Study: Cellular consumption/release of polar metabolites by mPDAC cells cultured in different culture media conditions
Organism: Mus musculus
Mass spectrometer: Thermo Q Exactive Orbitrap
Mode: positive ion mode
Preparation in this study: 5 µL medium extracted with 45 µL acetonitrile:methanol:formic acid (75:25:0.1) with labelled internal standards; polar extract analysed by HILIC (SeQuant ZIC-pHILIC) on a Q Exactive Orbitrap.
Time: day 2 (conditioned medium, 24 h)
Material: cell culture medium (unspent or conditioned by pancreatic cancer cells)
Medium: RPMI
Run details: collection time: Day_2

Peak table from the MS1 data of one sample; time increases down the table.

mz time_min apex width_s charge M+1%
523.459 15.02 8.4e4 17 - -
662.516 15.02 7.2e4 8 - -
152.945 15.02 5.5e4 13 - -
181.164 15.04 8.3e4 11 - -
212.106 15.06 8.2e4 34 - -
178.127 15.06 5.0e4 12 - -
189.124 15.08 6.9e4 14 - -
131.130 15.08 5.7e4 16 - -
416.216 15.08 5.2e4 13 - -
208.134 15.10 6.4e4 11 - -
394.353 15.10 6.2e4 14 - -
213.094 15.10 5.9e4 17 - -
216.328 15.10 4.8e4 14 - -
188.445 15.10 4.8e4 18 - -
168.069 15.10 4.5e4 6 - -
311.234 15.12 5.1e4 11 - -
638.189 15.14 9.8e4 22 - -
74.079 15.14 7.9e4 13 - -
92.482 15.14 4.4e4 22 - -
159.545 15.16 8.5e4 14 - -
175.148 15.16 7.7e4 13 - -
753.789 15.16 5.6e4 12 - -
159.487 15.18 4.5e4 25 - -
424.079 15.22 6.6e4 8 - -
275.278 15.22 4.9e4 24 - -
212.085 15.24 6.9e4 21 - -
177.127 15.24 6.1e4 6 - -
246.207 15.26 5.5e4 12 - -
74.024 15.26 4.9e4 18 - -
259.171 15.35 6.8e4 28 - -
424.114 15.37 5.5e4 8 - -
175.144 15.41 7.3e4 10 - -
159.544 15.41 6.8e4 16 - -
173.117 15.41 6.6e4 11 - -
175.149 15.43 4.4e4 18 - -
175.153 15.45 5.9e4 11 - -
213.095 15.47 4.8e4 45 - -
70.065 15.51 8.1e4 10 - -
212.087 15.55 6.4e4 6 - -
70.065 15.67 6.8e4 9 - -
139.051 15.75 4.4e4 7 - -
274.960 15.85 9.1e4 23 - -
257.933 15.89 2.1e5 21 - -
279.915 15.89 5.1e4 18 - -
262.889 15.91 8.0e4 18 - -
284.871 15.91 5.6e4 19 - -
337.900 15.95 5.2e4 17 - -
212.085 15.99 7.1e4 48 - -
